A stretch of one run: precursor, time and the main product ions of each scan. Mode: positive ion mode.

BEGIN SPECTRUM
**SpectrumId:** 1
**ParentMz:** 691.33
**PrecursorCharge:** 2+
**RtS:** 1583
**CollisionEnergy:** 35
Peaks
554.90(7)
568.94(7)
575.59(6)
576.90(21)
577.85(6)
596.85(9)
597.94(6)
604.72(7)
612.32(6)
643.45(6)
644.92(19)
654.85(19)
656.11(9)
661.94(7)
663.08(7)
670.34(5)
671.11(11)
672.50(35)
673.23(100)
674.25(23)
675.92(10)
681.88(7)
682.64(8)
939.54(9)
1068.56(11)
1178.48(12)
1179.62(6)
1197.52(8)
END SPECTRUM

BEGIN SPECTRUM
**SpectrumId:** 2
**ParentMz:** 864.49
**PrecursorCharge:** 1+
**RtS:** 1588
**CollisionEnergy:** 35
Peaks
593.44(2)
664.51(8)
690.35(3)
707.93(9)
708.57(59)
749.68(5)
750.42(2)
760.47(4)
770.06(3)
786.33(3)
802.51(9)
803.85(5)
804.68(41)
805.81(2)
817.87(5)
819.22(2)
820.53(27)
822.44(3)
827.86(4)
828.69(7)
832.83(4)
834.61(8)
836.88(3)
843.62(4)
844.65(3)
845.92(25)
846.61(100)
847.64(10)
END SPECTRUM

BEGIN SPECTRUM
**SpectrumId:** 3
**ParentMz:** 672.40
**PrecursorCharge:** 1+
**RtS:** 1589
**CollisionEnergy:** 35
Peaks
255.24(24)
272.13(8)
472.36(7)
557.77(25)
558.90(11)
575.74(8)
577.17(8)
578.23(8)
593.54(9)
597.95(6)
612.24(9)
625.82(12)
627.29(13)
628.43(92)
629.61(6)
630.64(6)
633.62(6)
634.97(9)
636.16(19)
637.10(6)
641.45(7)
642.41(10)
651.87(10)
653.89(100)
654.71(64)
655.50(30)
656.60(8)
663.04(19)
END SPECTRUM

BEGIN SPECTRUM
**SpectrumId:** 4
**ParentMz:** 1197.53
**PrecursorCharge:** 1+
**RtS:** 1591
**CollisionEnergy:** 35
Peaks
446.36(3)
573.66(2)
575.32(3)
605.49(4)
606.23(3)
639.09(2)
673.23(2)
717.27(2)
734.07(11)
830.46(4)
865.41(3)
939.51(9)
959.50(4)
968.33(3)
976.46(5)
977.52(4)
994.46(5)
1141.08(2)
1149.13(3)
1150.46(4)
1151.68(4)
1155.15(4)
1161.46(10)
1162.58(3)
1172.76(2)
1179.40(100)
1180.53(6)
1181.97(8)
END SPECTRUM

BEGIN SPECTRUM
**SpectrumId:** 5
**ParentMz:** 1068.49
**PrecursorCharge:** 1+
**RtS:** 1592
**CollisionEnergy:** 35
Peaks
475.99(4)
560.28(4)
575.40(4)
605.41(6)
701.24(4)
718.45(9)
837.60(4)
847.37(8)
848.42(4)
911.52(4)
922.30(4)
939.30(10)
953.46(5)
956.99(4)
966.21(12)
1021.87(5)
1023.44(10)
1024.43(11)
1025.35(4)
1032.23(11)
1033.18(4)
1038.79(4)
1040.84(6)
1042.02(4)
1046.66(4)
1049.67(34)
1050.52(100)
1056.51(3)
END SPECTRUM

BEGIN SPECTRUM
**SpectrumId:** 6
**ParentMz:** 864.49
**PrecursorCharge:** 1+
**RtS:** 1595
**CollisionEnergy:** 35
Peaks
410.23(3)
664.41(5)
690.49(4)
708.44(56)
749.74(5)
760.62(3)
790.55(2)
802.48(6)
803.73(9)
804.60(36)
817.83(3)
818.95(2)
820.47(36)
822.57(3)
827.64(6)
828.62(8)
829.78(2)
834.49(10)
843.88(2)
845.14(6)
845.92(19)
846.55(100)
847.78(5)
END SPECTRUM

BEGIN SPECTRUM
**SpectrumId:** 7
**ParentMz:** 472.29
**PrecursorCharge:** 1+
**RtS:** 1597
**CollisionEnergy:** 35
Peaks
140.12(6)
158.12(9)
175.12(26)
212.15(15)
254.18(8)
255.24(96)
272.19(32)
280.18(7)
357.80(9)
377.98(6)
379.02(13)
393.13(5)
412.67(5)
425.47(5)
426.19(6)
427.65(6)
429.19(9)
430.91(7)
433.97(6)
436.10(12)
437.15(10)
439.87(8)
442.39(30)
444.04(8)
453.35(19)
454.06(100)
454.97(27)
472.00(8)
END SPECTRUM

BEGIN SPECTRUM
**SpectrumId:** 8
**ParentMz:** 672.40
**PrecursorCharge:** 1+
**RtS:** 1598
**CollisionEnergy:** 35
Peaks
255.14(20)
272.20(5)
542.88(5)
557.83(23)
559.13(8)
577.80(8)
597.83(6)
611.43(6)
612.68(8)
618.24(6)
625.67(6)
626.96(8)
627.79(7)
628.44(70)
633.97(10)
635.63(13)
636.30(12)
637.39(5)
641.76(8)
642.44(12)
644.35(6)
652.33(8)
653.21(14)
654.09(100)
655.07(35)
662.81(19)
663.65(5)
672.03(8)
END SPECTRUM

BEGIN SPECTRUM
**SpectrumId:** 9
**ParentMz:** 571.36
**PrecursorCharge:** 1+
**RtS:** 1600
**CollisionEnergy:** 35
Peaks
212.22(6)
255.19(34)
272.32(6)
368.37(7)
434.90(6)
454.21(6)
456.93(16)
477.13(12)
478.04(5)
511.53(6)
516.88(5)
524.57(10)
525.32(7)
526.54(7)
527.41(5)
529.51(6)
532.84(6)
535.03(16)
535.98(10)
541.10(10)
542.00(5)
542.91(7)
551.05(7)
552.76(100)
553.60(78)
554.47(14)
561.48(19)
562.43(6)
END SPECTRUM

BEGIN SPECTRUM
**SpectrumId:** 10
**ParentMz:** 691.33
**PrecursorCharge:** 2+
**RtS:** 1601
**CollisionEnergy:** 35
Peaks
554.89(9)
575.56(7)
576.97(38)
578.08(6)
590.28(7)
593.37(6)
596.68(12)
597.95(7)
604.52(6)
631.38(9)
633.16(6)
644.70(9)
646.20(7)
647.22(8)
654.87(14)
655.54(6)
658.97(7)
661.33(8)
663.00(8)
670.90(16)
672.38(18)
673.11(100)
674.18(24)
676.09(6)
680.91(7)
682.00(12)
1068.55(7)
1178.47(6)
END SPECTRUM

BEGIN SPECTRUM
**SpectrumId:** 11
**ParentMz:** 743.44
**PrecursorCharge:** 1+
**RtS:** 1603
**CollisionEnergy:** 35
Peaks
255.18(25)
272.23(9)
320.14(24)
337.07(14)
409.23(6)
436.22(16)
454.15(10)
472.39(9)
571.15(6)
628.82(26)
646.55(6)
649.32(7)
654.54(10)
683.64(6)
696.98(13)
699.44(57)
701.25(7)
704.87(8)
706.72(13)
707.51(18)
708.40(9)
713.80(21)
723.00(9)
724.26(13)
724.96(82)
725.61(100)
726.52(21)
733.32(10)
END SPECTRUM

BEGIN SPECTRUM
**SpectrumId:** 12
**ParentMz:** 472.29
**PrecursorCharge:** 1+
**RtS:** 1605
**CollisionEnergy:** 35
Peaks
140.03(5)
157.34(4)
158.20(4)
175.18(14)
212.17(14)
255.04(100)
272.16(34)
280.17(6)
359.30(7)
377.76(12)
378.78(11)
425.64(4)
426.75(6)
427.96(10)
430.03(4)
430.90(5)
436.02(12)
437.07(9)
441.80(9)
442.49(12)
443.94(4)
444.75(5)
451.85(4)
453.43(21)
454.10(96)
455.08(36)
462.86(7)
463.70(5)
END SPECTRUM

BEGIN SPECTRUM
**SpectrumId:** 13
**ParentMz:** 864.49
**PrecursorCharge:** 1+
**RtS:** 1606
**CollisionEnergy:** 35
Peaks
410.25(3)
664.52(6)
690.54(4)
708.41(60)
727.83(2)
749.82(12)
750.70(3)
760.65(4)
770.77(2)
802.43(7)
804.46(51)
805.51(4)
817.64(4)
819.93(4)
820.59(27)
825.97(2)
827.83(6)
828.68(9)
829.46(3)
831.42(2)
834.56(6)
845.75(28)
846.58(100)
847.47(8)
END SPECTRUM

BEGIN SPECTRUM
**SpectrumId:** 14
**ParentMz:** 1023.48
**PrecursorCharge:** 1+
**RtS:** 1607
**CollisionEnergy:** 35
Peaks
396.47(3)
567.19(3)
602.15(5)
628.39(4)
668.77(13)
669.47(7)
686.42(100)
697.19(9)
715.48(11)
733.38(14)
780.27(3)
816.23(3)
834.40(4)
849.35(23)
855.59(4)
873.32(5)
886.91(4)
891.46(12)
908.92(3)
976.37(3)
979.36(2)
984.89(3)
987.35(8)
1002.28(3)
1003.34(3)
1004.35(9)
1005.38(28)
1006.51(21)
END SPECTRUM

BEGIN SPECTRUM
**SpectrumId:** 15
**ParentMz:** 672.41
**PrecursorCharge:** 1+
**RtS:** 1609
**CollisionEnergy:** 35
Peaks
255.06(24)
272.24(8)
535.43(10)
557.85(34)
558.90(6)
577.79(19)
578.87(16)
584.31(6)
605.97(6)
610.62(7)
612.94(8)
625.92(12)
628.01(12)
628.62(60)
630.55(7)
633.75(11)
635.71(24)
636.55(6)
639.95(6)
641.94(14)
650.40(8)
652.05(19)
653.11(20)
653.87(96)
654.73(100)
655.64(10)
662.80(12)
663.66(6)
END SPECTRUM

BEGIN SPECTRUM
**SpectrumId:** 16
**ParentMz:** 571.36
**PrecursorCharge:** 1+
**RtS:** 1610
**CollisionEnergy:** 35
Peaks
212.26(5)
255.15(22)
272.29(6)
368.28(6)
435.86(4)
456.94(11)
457.99(7)
476.87(11)
477.80(5)
496.92(4)
499.09(4)
511.11(5)
525.09(5)
526.91(7)
528.05(8)
532.87(4)
534.10(5)
534.73(8)
535.63(10)
539.90(5)
541.36(15)
550.80(6)
552.21(23)
553.09(100)
554.07(36)
561.08(4)
562.02(6)
571.62(4)
END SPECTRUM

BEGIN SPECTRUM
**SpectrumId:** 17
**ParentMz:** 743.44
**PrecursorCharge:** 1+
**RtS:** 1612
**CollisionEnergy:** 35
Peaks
255.15(20)
272.26(9)
320.23(9)
337.00(9)
436.17(11)
454.26(7)
472.28(5)
571.42(9)
607.52(5)
628.34(7)
629.04(17)
629.97(5)
654.75(6)
681.20(7)
682.99(6)
683.66(5)
685.78(5)
697.00(10)
699.00(7)
699.63(36)
706.83(12)
713.54(6)
723.27(9)
724.74(75)
725.52(100)
726.60(9)
728.02(7)
734.20(5)
END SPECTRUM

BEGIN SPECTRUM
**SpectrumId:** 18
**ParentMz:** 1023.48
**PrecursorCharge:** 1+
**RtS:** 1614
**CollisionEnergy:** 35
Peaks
483.49(3)
602.30(4)
628.36(4)
669.46(18)
686.38(100)
687.53(5)
697.34(10)
715.40(11)
732.80(4)
733.46(17)
816.33(6)
834.37(6)
849.44(30)
855.22(4)
873.44(9)
886.49(4)
891.44(6)
908.80(6)
970.36(4)
987.44(7)
988.52(6)
992.34(3)
993.47(4)
1000.41(4)
1004.33(7)
1005.28(18)
1005.89(6)
1006.52(11)
END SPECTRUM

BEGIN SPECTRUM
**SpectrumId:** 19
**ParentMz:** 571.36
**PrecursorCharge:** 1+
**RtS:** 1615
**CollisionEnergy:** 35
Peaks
254.08(6)
255.27(27)
272.19(10)
368.32(6)
385.10(4)
434.92(5)
435.99(5)
453.99(6)
454.90(5)
456.55(9)
457.18(13)
458.08(6)
476.74(11)
477.89(13)
511.16(5)
524.59(6)
525.27(10)
526.00(5)
526.98(8)
527.85(6)
535.05(22)
535.98(9)
541.34(21)
551.00(6)
552.69(77)
553.46(100)
554.47(21)
561.87(7)
END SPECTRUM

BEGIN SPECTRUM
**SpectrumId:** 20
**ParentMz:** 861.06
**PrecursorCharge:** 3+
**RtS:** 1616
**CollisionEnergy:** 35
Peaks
724.93(15)
726.10(12)
746.94(24)
747.95(12)
797.92(11)
801.44(19)
810.80(9)
815.29(9)
817.50(12)
823.18(10)
825.36(14)
831.54(9)
832.65(11)
834.22(14)
840.14(14)
840.99(10)
842.16(14)
843.21(89)
844.09(35)
849.56(32)
965.77(100)
966.77(57)
1001.29(35)
1072.88(12)
1081.43(32)
1145.91(13)
1146.88(10)
1174.37(30)
END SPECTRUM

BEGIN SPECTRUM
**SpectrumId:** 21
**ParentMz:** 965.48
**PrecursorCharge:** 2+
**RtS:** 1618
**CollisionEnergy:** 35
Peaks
520.52(17)
633.42(13)
734.59(15)
850.76(57)
859.55(13)
871.77(14)
917.13(16)
921.28(13)
922.33(36)
928.97(23)
934.34(24)
935.36(14)
936.59(17)
945.30(25)
946.89(100)
947.81(81)
948.71(13)
950.13(41)
1059.65(24)
1125.22(15)
1160.80(23)
1161.50(13)
1247.61(73)
1248.62(17)
1392.88(13)
1433.70(68)
1434.90(25)
1532.95(27)
END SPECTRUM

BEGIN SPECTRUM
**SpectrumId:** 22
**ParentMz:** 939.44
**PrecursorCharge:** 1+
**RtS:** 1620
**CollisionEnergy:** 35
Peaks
446.40(11)
533.42(7)
598.66(7)
655.39(8)
687.25(7)
719.25(9)
736.42(10)
802.97(8)
803.77(7)
824.84(29)
848.54(8)
874.68(6)
878.93(7)
892.70(11)
893.92(8)
895.07(13)
902.67(10)
903.49(8)
904.53(8)
906.75(7)
908.26(13)
909.44(10)
912.40(12)
915.13(12)
919.74(15)
921.23(100)
922.11(8)
922.80(9)
END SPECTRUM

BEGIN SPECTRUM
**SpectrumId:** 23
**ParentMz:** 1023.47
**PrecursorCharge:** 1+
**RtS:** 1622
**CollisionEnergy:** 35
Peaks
396.38(5)
620.26(4)
628.38(6)
651.48(5)
668.74(4)
669.47(10)
680.26(4)
686.37(100)
697.25(6)
715.42(13)
733.51(14)
798.50(4)
816.41(8)
834.47(5)
849.45(35)
855.38(8)
873.44(9)
891.45(6)
908.32(4)
909.00(8)
969.47(4)
987.55(4)
988.49(4)
993.22(5)
1002.31(8)
1004.99(18)
1005.67(15)
1006.56(12)
END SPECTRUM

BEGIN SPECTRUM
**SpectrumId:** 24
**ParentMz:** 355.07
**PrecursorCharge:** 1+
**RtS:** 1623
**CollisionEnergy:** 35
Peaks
260.97(4)
266.96(100)
269.11(2)
283.08(3)
284.32(2)
285.02(12)
310.32(3)
311.03(6)
313.11(3)
313.90(3)
319.05(3)
327.23(3)
336.30(14)
336.98(49)
338.01(5)
338.96(4)
354.86(7)
END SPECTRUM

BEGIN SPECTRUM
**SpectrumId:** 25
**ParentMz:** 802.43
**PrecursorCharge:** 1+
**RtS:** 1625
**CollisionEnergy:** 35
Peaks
515.25(61)
521.24(15)
539.23(19)
602.34(14)
634.30(56)
651.79(12)
652.58(50)
670.41(26)
687.75(41)
688.55(10)
689.50(9)
741.73(7)
742.76(18)
748.63(12)
755.67(22)
756.66(9)
757.78(19)
758.90(10)
764.07(9)
765.32(7)
766.26(35)
767.24(11)
769.17(8)
782.95(22)
783.67(60)
784.46(100)
785.45(30)
787.50(7)
END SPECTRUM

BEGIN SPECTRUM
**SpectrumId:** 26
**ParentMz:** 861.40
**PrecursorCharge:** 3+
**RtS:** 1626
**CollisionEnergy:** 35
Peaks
634.11(9)
717.52(9)
725.04(12)
746.77(16)
747.74(8)
800.62(25)
810.26(12)
811.05(12)
814.57(19)
815.49(11)
817.51(13)
818.61(12)
820.45(8)
823.61(11)
824.68(26)
826.39(10)
830.64(10)
839.35(11)
840.15(11)
842.77(100)
843.70(41)
844.64(15)
851.89(8)
965.79(49)
1001.00(16)
1001.81(10)
1081.20(18)
1082.18(8)
END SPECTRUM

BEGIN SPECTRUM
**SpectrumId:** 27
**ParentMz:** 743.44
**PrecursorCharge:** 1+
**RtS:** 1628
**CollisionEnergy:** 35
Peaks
255.18(14)
272.22(11)
320.18(7)
337.13(8)
436.24(8)
472.34(6)
628.49(8)
629.12(18)
630.05(7)
648.87(5)
654.82(5)
664.45(10)
679.65(5)
681.55(7)
683.62(7)
696.40(6)
697.19(6)
699.45(28)
707.10(14)
708.23(7)
710.87(7)
713.30(9)
715.52(6)
723.02(6)
724.13(8)
724.87(53)
725.64(100)
733.37(10)
END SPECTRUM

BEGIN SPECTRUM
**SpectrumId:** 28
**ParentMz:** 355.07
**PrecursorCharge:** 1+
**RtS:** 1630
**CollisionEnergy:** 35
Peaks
267.00(100)
269.00(2)
284.86(12)
310.22(4)
311.04(9)
313.94(3)
318.95(4)
324.97(2)
326.58(3)
327.25(3)
335.15(2)
336.88(61)
337.89(5)
339.00(7)
354.80(6)
END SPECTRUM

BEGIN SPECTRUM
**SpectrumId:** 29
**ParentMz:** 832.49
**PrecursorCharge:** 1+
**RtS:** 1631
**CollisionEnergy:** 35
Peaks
362.28(9)
438.18(7)
532.36(10)
614.00(8)
631.43(8)
649.48(7)
667.43(8)
696.23(16)
717.85(39)
718.93(19)
735.32(7)
738.38(7)
746.55(7)
769.38(7)
772.52(18)
785.75(11)
786.72(9)
788.74(11)
795.58(15)
796.35(18)
801.04(7)
802.00(8)
802.62(8)
803.70(10)
808.99(8)
813.66(83)
814.54(100)
815.47(33)
END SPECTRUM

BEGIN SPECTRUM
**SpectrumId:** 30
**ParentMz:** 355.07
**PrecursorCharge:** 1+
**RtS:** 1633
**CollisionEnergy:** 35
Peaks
253.63(2)
260.83(4)
266.96(100)
284.47(4)
285.11(10)
296.93(2)
309.17(2)
311.15(8)
311.97(2)
313.85(3)
319.02(3)
326.39(4)
335.02(3)
336.31(8)
336.98(55)
338.02(6)
338.91(5)
354.77(2)
END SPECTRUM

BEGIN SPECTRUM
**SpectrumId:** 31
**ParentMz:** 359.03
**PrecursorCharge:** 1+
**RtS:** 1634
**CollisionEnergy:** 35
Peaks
187.06(10)
254.22(4)
264.81(4)
269.13(3)
270.10(4)
271.13(3)
287.04(3)
288.23(4)
297.39(4)
299.04(2)
301.19(2)
313.93(2)
315.08(11)
317.88(4)
322.79(4)
326.87(4)
328.81(3)
330.54(3)
331.27(5)
338.95(7)
340.27(24)
341.03(100)
341.97(8)
358.82(9)
END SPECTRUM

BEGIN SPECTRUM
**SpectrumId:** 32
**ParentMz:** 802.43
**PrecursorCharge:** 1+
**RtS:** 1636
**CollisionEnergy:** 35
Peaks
452.55(10)
502.94(9)
504.17(11)
515.46(39)
521.24(26)
539.34(10)
602.45(32)
634.37(61)
652.35(61)
654.67(10)
665.65(16)
666.80(12)
669.82(11)
670.50(29)
687.82(49)
741.90(12)
742.87(19)
747.51(13)
753.22(11)
753.95(11)
755.81(12)
757.69(21)
765.88(24)
766.78(11)
774.15(15)
781.82(15)
783.59(76)
784.59(100)
END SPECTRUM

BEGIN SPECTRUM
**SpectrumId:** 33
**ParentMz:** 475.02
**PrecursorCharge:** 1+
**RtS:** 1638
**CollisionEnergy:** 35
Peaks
231.86(18)
265.98(60)
360.84(13)
381.04(16)
383.26(5)
402.24(7)
415.07(4)
417.12(6)
428.50(5)
429.37(5)
430.40(9)
431.23(10)
433.88(7)
438.93(18)
440.25(4)
444.29(5)
445.22(4)
445.91(6)
447.18(7)
455.06(15)
456.26(29)
456.90(100)
457.88(17)
458.53(6)
459.15(5)
465.22(7)
466.12(7)
474.90(9)
END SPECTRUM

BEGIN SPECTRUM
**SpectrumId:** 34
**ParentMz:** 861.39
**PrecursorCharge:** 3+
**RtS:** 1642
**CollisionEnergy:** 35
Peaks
520.31(9)
643.20(8)
724.27(8)
728.81(9)
746.80(22)
799.18(10)
800.45(24)
807.25(8)
808.85(7)
814.72(15)
815.61(9)
816.68(14)
823.75(11)
824.92(23)
826.66(7)
827.76(15)
839.04(19)
839.92(17)
840.72(14)
842.72(100)
843.56(50)
844.21(17)
965.48(18)
966.30(20)
1001.28(16)
1081.00(14)
1081.72(10)
1146.32(8)
END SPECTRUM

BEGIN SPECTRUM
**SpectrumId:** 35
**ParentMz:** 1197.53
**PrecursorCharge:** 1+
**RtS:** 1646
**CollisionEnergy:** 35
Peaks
446.37(6)
605.31(8)
672.34(8)
707.38(7)
772.54(6)
788.07(6)
830.07(6)
939.38(7)
959.27(6)
976.06(7)
977.34(7)
1019.37(6)
1088.37(10)
1105.94(8)
1124.92(10)
1159.59(6)
1161.46(10)
1162.23(13)
1163.66(5)
1168.48(17)
1169.84(9)
1172.86(19)
1174.96(10)
1177.30(10)
1178.80(21)
1179.57(100)
1180.74(34)
1182.19(6)
END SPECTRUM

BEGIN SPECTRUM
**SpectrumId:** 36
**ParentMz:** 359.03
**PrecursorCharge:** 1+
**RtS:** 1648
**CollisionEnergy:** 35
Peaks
187.06(7)
248.05(2)
254.18(4)
264.94(2)
269.20(4)
270.10(6)
271.20(3)
288.02(3)
296.93(5)
300.01(2)
301.14(3)
313.21(4)
314.22(2)
314.89(8)
316.03(4)
317.91(5)
322.94(11)
324.19(3)
327.03(2)
330.19(3)
331.08(6)
339.00(3)
340.42(26)
341.03(100)
342.04(8)
349.54(3)
359.07(4)
END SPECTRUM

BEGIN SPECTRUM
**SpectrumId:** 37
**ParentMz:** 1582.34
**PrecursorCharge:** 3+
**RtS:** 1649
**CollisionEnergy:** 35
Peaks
854.28(20)
941.48(20)
1112.58(30)
1208.13(32)
1215.17(20)
1337.18(44)
1515.74(32)
1520.58(22)
1547.06(40)
1549.47(54)
1552.50(39)
1553.47(100)
1555.19(89)
1556.19(31)
1557.94(32)
1561.51(84)
1563.57(25)
1610.59(19)
1628.17(22)
1737.90(33)
1741.64(17)
1794.90(40)
1806.18(31)
1853.83(24)
1876.22(37)
1886.51(20)
1969.46(32)
1986.31(18)
END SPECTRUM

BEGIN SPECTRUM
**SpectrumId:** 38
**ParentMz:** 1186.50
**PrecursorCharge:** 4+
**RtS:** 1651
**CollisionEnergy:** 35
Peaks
634.42(15)
691.22(14)
691.98(10)
866.83(10)
892.87(12)
975.01(11)
1026.87(13)
1069.18(10)
1112.48(14)
1142.15(22)
1150.09(11)
1151.36(13)
1162.44(12)
1167.21(100)
1168.45(37)
1171.52(20)
1282.99(22)
1328.76(16)
1337.49(24)
1345.61(12)
1350.61(25)
1418.66(11)
1419.50(11)
1428.00(10)
1475.62(11)
1479.60(14)
1557.46(14)
1568.15(12)
END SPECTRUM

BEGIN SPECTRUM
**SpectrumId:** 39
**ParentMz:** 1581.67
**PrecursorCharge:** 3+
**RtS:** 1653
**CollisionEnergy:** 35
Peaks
499.62(27)
1240.57(23)
1268.71(26)
1278.47(27)
1316.52(24)
1319.21(26)
1418.39(66)
1419.28(51)
1480.45(57)
1532.11(27)
1535.46(23)
1538.83(50)
1541.62(31)
1548.51(81)
1558.33(36)
1560.21(31)
1561.09(100)
1563.64(64)
1590.86(25)
1647.26(23)
1664.80(31)
1758.17(46)
1784.29(31)
1816.28(37)
1839.72(37)
1850.49(36)
1879.36(34)
1904.07(23)
END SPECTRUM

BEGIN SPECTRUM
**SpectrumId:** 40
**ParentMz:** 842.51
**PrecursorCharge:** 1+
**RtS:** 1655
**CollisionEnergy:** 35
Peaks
254.21(8)
255.20(9)
272.23(12)
353.09(13)
436.21(41)
454.20(18)
472.40(10)
482.20(8)
507.34(9)
535.18(22)
553.34(22)
571.29(9)
727.04(7)
727.84(10)
728.68(7)
780.34(7)
782.01(7)
796.02(9)
797.65(8)
798.57(67)
805.86(19)
806.86(8)
812.54(28)
818.26(7)
822.22(8)
823.79(64)
824.62(100)
825.63(28)
END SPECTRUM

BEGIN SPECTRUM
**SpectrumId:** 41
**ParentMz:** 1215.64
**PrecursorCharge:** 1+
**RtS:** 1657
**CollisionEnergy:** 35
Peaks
482.26(3)
489.24(7)
588.56(3)
593.29(4)
610.20(6)
664.20(3)
677.43(3)
692.51(5)
709.36(15)
710.35(3)
805.25(4)
822.48(4)
823.50(6)
830.44(4)
958.56(5)
968.58(3)
1034.14(3)
1051.44(3)
1068.95(5)
1069.67(4)
1086.62(5)
1171.79(3)
1179.78(8)
1180.77(21)
1185.72(5)
1196.18(3)
1197.63(100)
1198.66(15)
END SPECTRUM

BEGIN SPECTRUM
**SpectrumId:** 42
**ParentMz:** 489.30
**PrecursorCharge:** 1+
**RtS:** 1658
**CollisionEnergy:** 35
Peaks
212.18(4)
230.11(14)
242.22(11)
248.11(49)
325.39(4)
326.17(4)
343.12(14)
357.23(5)
358.15(4)
359.05(3)
374.87(6)
376.33(7)
394.91(7)
395.94(3)
400.93(15)
436.40(4)
443.12(2)
444.29(3)
445.14(5)
446.16(3)
452.89(10)
454.19(23)
461.31(3)
468.95(4)
470.44(15)
471.23(100)
472.43(13)
480.12(4)
END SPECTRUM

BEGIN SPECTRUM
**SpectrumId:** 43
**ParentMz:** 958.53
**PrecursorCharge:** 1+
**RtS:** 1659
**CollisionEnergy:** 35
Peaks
489.44(3)
565.49(2)
566.57(4)
794.06(2)
795.21(4)
843.53(3)
922.44(7)
923.56(7)
924.28(2)
925.06(2)
939.78(8)
940.67(58)
941.67(100)
END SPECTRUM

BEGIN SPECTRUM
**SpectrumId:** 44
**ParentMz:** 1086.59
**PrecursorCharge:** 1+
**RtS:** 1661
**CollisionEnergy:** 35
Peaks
581.33(4)
693.58(3)
830.55(2)
1050.39(3)
1051.56(6)
1052.52(5)
1067.78(13)
1068.57(29)
1069.52(100)
END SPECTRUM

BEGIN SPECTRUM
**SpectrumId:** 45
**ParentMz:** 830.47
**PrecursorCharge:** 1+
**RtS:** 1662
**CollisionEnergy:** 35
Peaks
242.93(9)
342.19(31)
358.31(13)
359.22(10)
376.26(9)
454.82(16)
489.28(31)
583.23(11)
588.54(18)
667.27(9)
684.26(13)
715.88(32)
716.96(12)
769.40(18)
770.54(11)
783.55(11)
784.33(13)
786.57(13)
793.75(26)
794.53(12)
795.49(12)
798.87(9)
799.96(10)
809.90(14)
811.27(45)
811.96(81)
812.63(71)
813.51(100)
END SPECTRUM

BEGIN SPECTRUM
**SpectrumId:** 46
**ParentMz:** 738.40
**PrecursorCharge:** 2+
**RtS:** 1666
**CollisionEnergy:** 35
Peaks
248.18(17)
376.20(22)
489.35(37)
588.48(13)
590.73(12)
599.37(16)
624.15(30)
646.41(14)
678.54(13)
691.74(14)
692.92(13)
701.80(22)
703.17(12)
716.50(15)
717.53(12)
719.11(14)
719.97(100)
721.10(70)
830.57(51)
958.58(21)
970.49(13)
987.59(18)
1083.58(13)
1086.57(19)
1100.59(16)
1215.66(16)
1228.59(24)
1229.62(13)
END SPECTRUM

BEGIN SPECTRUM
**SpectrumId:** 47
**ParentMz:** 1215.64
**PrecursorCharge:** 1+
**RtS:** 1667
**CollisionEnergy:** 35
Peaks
483.17(4)
489.31(6)
588.21(4)
610.56(6)
692.19(6)
709.40(21)
710.68(6)
822.07(7)
823.26(6)
923.39(5)
950.53(4)
951.75(7)
958.50(6)
968.52(4)
1016.19(5)
1050.87(4)
1051.55(8)
1069.18(4)
1069.83(7)
1086.62(5)
1179.70(8)
1180.64(8)
1182.37(5)
1191.53(5)
1197.04(29)
1197.66(100)
1198.52(18)
1203.20(4)
END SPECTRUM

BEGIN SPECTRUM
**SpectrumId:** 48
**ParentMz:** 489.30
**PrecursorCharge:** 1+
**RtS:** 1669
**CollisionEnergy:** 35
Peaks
230.20(9)
242.17(8)
248.16(33)
325.50(3)
326.33(5)
343.24(8)
375.07(7)
383.52(3)
393.11(3)
395.01(9)
396.02(3)
401.10(15)
418.10(4)
442.95(4)
444.07(3)
445.02(8)
445.83(3)
447.80(6)
451.02(4)
453.11(11)
454.37(19)
459.49(4)
461.83(4)
468.77(5)
470.33(19)
471.15(100)
472.10(16)
480.10(3)
END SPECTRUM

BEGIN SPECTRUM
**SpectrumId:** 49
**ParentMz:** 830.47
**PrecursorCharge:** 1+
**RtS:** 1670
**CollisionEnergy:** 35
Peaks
342.14(28)
376.35(13)
455.23(8)
489.39(12)
583.23(13)
715.65(25)
716.28(15)
729.37(8)
735.79(9)
736.79(10)
769.51(16)
776.32(17)
780.93(10)
783.80(15)
784.73(11)
785.86(9)
786.57(10)
791.69(18)
794.04(27)
794.90(8)
800.39(10)
803.14(11)
807.84(8)
809.58(22)
810.61(11)
811.60(83)
812.49(100)
813.53(69)
END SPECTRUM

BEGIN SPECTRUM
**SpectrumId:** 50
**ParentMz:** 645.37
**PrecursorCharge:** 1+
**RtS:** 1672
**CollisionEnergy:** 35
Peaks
530.15(3)
530.99(8)
531.96(2)
550.67(5)
567.34(7)
583.62(2)
598.96(3)
600.24(2)
601.22(5)
603.60(2)
608.78(7)
609.70(4)
610.53(3)
611.43(2)
613.73(2)
614.63(5)
623.16(7)
624.98(4)
626.24(6)
627.27(100)
628.38(85)
635.63(5)
END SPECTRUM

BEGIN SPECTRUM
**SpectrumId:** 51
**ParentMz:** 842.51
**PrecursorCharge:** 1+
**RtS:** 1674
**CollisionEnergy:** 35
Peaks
255.19(7)
272.24(10)
394.58(5)
436.07(32)
454.23(15)
507.43(4)
535.21(17)
553.39(8)
571.53(6)
727.83(15)
728.94(6)
745.66(5)
754.12(6)
780.73(6)
782.36(7)
787.38(5)
790.26(5)
795.65(7)
798.53(53)
799.74(6)
805.70(8)
806.60(8)
811.97(6)
812.62(13)
822.35(7)
823.69(32)
824.61(100)
825.63(16)
END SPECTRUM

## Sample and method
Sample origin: Homo sapiens
Acquired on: Thermo LTQ XL
Preparation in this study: Sweat pooled, frozen, lyophilized; SDS-PAGE in 2 gels (175 ug peptides or 2 ug protein), slices excised, in-gel digested, reversed-phase nanoLC-MS/MS (Easy-Spray PepMap) on LTQ XL.
Run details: fraction: gel slice 12; method: gel loaded with 175ug_Peptide; treatment: exercise on treadmill; material: sweat
Project: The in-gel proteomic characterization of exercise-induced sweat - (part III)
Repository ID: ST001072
